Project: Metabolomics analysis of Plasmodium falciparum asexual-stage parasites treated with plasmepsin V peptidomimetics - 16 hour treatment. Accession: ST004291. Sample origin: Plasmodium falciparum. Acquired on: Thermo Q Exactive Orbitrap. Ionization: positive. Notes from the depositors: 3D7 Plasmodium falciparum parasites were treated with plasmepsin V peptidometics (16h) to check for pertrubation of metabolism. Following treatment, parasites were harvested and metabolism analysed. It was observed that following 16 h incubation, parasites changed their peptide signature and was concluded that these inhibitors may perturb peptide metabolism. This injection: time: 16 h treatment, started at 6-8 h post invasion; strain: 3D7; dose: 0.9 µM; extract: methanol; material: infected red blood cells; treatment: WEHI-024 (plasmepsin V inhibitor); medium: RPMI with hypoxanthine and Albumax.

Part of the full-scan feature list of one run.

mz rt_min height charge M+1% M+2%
466.844 6.00 4.3e4 - - -
946.793 6.03 9.7e4 - - -
128.962 6.03 4.8e4 - - -
696.817 6.03 4.1e4 - - -
766.534 6.03 4.0e4 - - -
801.312 6.04 3.9e4 - - -
885.794 6.04 3.8e4 - - -
927.286 6.04 3.8e4 - - -
177.127 6.06 1.3e5 - - -
579.865 6.06 9.1e4 - - -
128.969 6.06 4.4e4 - - -
87.518 6.06 4.0e4 - - -
398.340 6.06 3.9e4 - - -
486.831 6.08 9.0e4 - - -
812.548 6.08 8.7e4 - - -
128.943 6.11 4.8e4 - - -
1136.741 6.12 8.8e4 - - -
592.799 6.12 3.9e4 - - -
862.811 6.14 9.3e4 - - -
698.794 6.14 5.6e4 - - -
832.312 6.14 3.5e4 - - -
926.784 6.16 1.1e5 - - -
948.768 6.16 4.5e4 - - -
134.081 6.17 3.4e4 - - -
298.096 6.19 5.3e4 - - -
393.863 6.19 4.2e4 - - -
413.859 6.22 8.1e4 - - -
177.091 6.22 4.1e4 - - -
128.972 6.24 5.2e4 - - -
236.073 6.24 3.3e4 - - -
537.874 6.25 6.0e4 - - -
1032.752 6.27 3.4e4 - - -
123.055 6.28 6.9e4 - - -
658.773 6.30 8.9e4 - - -
297.921 6.30 4.2e4 - - -
969.777 6.30 3.5e4 - - -
130.159 6.32 7.3e4 - - -
128.938 6.32 4.6e4 - - -
435.855 6.32 3.6e4 - - -
916.294 6.33 3.3e4 - - -
1105.740 6.37 4.8e4 - - -
128.966 6.37 4.0e4 - - -
633.850 6.38 3.8e4 - - -
748.330 6.38 3.3e4 - - -
842.801 6.40 1.3e5 - - -
811.798 6.40 6.8e4 - - -
884.793 6.41 2.3e5 - - -
1052.758 6.41 1.2e5 - - -
663.847 6.41 1.1e5 - - -
196.132 6.41 3.6e4 - - -
475.874 6.41 3.3e4 - - -
179.106 6.43 1.3e5 1 11 -
769.810 6.43 7.9e4 - - -
130.966 6.43 6.3e4 - - -
251.164 6.43 6.1e4 - - -
408.353 6.43 4.6e4 - - -
239.127 6.43 4.1e4 - - -
1083.756 6.43 3.9e4 - - -
399.348 6.45 5.6e4 - - -
1041.767 6.45 4.5e4 - - -
664.349 6.45 3.6e4 - - -
1116.734 6.45 3.5e4 - - -
170.081 6.46 4.7e4 - - -
831.810 6.49 1.0e5 - - -
801.811 6.49 4.0e4 - - -
495.883 6.49 3.9e4 - - -
128.963 6.53 4.8e4 - - -
873.802 6.54 8.5e4 - - -
937.775 6.54 5.9e4 - - -
1094.749 6.54 5.7e4 - - -
590.856 6.56 9.0e4 - - -
559.855 6.56 5.7e4 - - -
1178.732 6.56 4.4e4 - - -
717.831 6.56 4.2e4 - - -
128.938 6.58 5.4e4 - - -
1189.724 6.61 4.2e4 - - -
968.775 6.62 1.4e5 - - -
758.819 6.62 1.2e5 - - -
853.792 6.62 7.9e4 - - -
1074.739 6.62 4.7e4 - - -
915.792 6.64 5.9e4 - - -
864.783 6.64 4.0e4 - - -
948.768 6.66 3.6e4 - - -
789.819 6.67 1.1e5 - - -
747.829 6.67 1.1e5 1 20 -
957.784 6.67 7.2e4 - - -
612.835 6.67 4.1e4 - - -
128.934 6.67 3.3e4 - - -
454.347 6.72 4.3e4 - - -
895.783 6.74 5.6e4 - - -
187.180 6.75 3.6e4 - - -
759.321 6.75 3.3e4 - - -
1220.724 6.79 6.4e4 - - -
696.816 6.79 4.2e4 - - -
685.828 6.82 8.4e4 - - -
1001.747 6.85 3.4e4 - - -
128.935 6.87 3.8e4 - - -
822.793 6.89 9.2e4 - - -
760.790 6.92 4.1e4 - - -
392.287 6.93 5.3e4 - - -
592.832 7.00 5.5e4 - - -
361.139 7.03 7.7e4 - - -
258.097 7.03 6.4e4 - - -
168.123 7.05 1.1e5 - - -
780.800 7.05 3.4e4 - - -
151.096 7.06 1.9e5 - - -
1010.767 7.06 1.0e5 - - -
643.837 7.08 8.3e4 - - -
843.302 7.08 4.1e4 - - -
705.837 7.10 1.2e5 1 14 -
906.773 7.10 7.9e4 - - -
979.766 7.10 5.2e4 - - -
1158.722 7.10 4.2e4 - - -
1114.758 7.11 6.6e4 - - -
782.772 7.11 3.5e4 - - -
128.971 7.15 5.3e4 - - -
716.828 7.16 2.8e5 - - -
999.775 7.16 6.2e4 - - -
969.777 7.16 3.5e4 - - -
128.938 7.18 4.0e4 - - -
1030.776 7.21 9.9e4 - - -
800.810 7.23 2.5e5 - - -
990.757 7.23 5.5e4 - - -
317.172 7.25 4.1e4 - - -
279.159 7.26 1.6e5 - - -
199.169 7.26 4.9e4 - - -
506.874 7.26 4.2e4 - - -
780.540 7.28 3.6e4 - - -
146.980 7.29 1.2e5 - - -
158.154 7.31 4.3e4 - - -
144.982 7.33 2.3e5 - - -
223.096 7.33 1.7e5 1 17 -
674.837 7.33 1.1e5 - - -
329.005 7.33 6.3e4 - - -
192.138 7.41 1.5e5 - - -
239.089 7.41 7.2e4 - - -
365.206 7.41 3.7e4 - - -
218.111 7.43 5.0e4 - - -
383.217 7.44 9.5e4 - - -
327.008 7.44 6.4e4 - - -
231.185 7.44 4.6e4 - - -
135.101 7.44 3.9e4 - - -
400.244 7.48 1.5e5 - - -
276.195 7.48 7.1e4 - - -
241.154 7.48 4.8e4 - - -
300.201 7.48 3.9e4 - - -
312.216 7.48 3.5e4 - - -
215.126 7.49 3.8e4 - - -
207.124 7.51 5.3e4 - - -
234.133 7.52 2.4e5 - - -
165.113 7.52 8.8e4 - - -
173.128 7.52 5.8e4 - - -
193.143 7.52 5.4e4 - - -
844.725 7.52 4.3e4 - - -
157.083 7.52 4.1e4 - - -
480.345 7.52 4.0e4 - - -
239.162 7.52 3.6e4 - - -
313.175 7.52 3.3e4 - - -
393.311 7.54 6.7e4 - - -
256.164 7.54 5.9e4 - - -
257.149 7.54 4.2e4 - - -
169.086 7.54 4.1e4 - - -
544.337 7.54 3.8e4 - - -
152.128 7.54 3.8e4 - - -
215.175 7.54 3.6e4 - - -
185.117 7.54 3.5e4 - - -
167.107 7.54 3.4e4 - - -
239.139 7.56 2.2e5 1 12 -
522.355 7.56 1.3e5 1 35 -
261.121 7.56 1.0e5 - - -
143.118 7.56 7.7e4 - - -
211.133 7.56 6.4e4 - - -
547.356 7.56 4.7e4 - - -
344.227 7.56 3.8e4 - - -
526.377 7.56 3.7e4 - - -
213.113 7.56 3.4e4 - - -
151.032 7.57 2.6e5 - - -
400.341 7.57 2.4e5 1 27 -
177.055 7.57 1.5e5 - - -
114.091 7.57 1.4e5 - - -
216.159 7.57 7.6e4 - - -
212.149 7.57 7.0e4 - - -
687.301 7.57 6.3e4 - - -
466.328 7.59 1.4e5 - - -
515.317 7.60 3.1e5 - - -
435.332 7.60 2.8e5 - - -
399.027 7.62 2.1e5 - - -
373.232 7.62 1.8e5 - - -
169.876 7.63 2.0e5 - - -
100.109 7.63 1.8e5 - - -
412.795 7.66 3.0e5 - - -
566.426 7.66 2.9e5 - - -
102.055 7.66 2.7e5 - - -
85.064 7.66 2.5e5 - - -
691.917 7.68 3.0e5 - - -
835.664 7.68 2.8e5 - - -
166.050 7.68 2.7e5 - - -
343.305 7.68 2.4e5 - - -
375.155 7.68 1.7e5 - - -
838.682 7.68 1.5e5 - - -
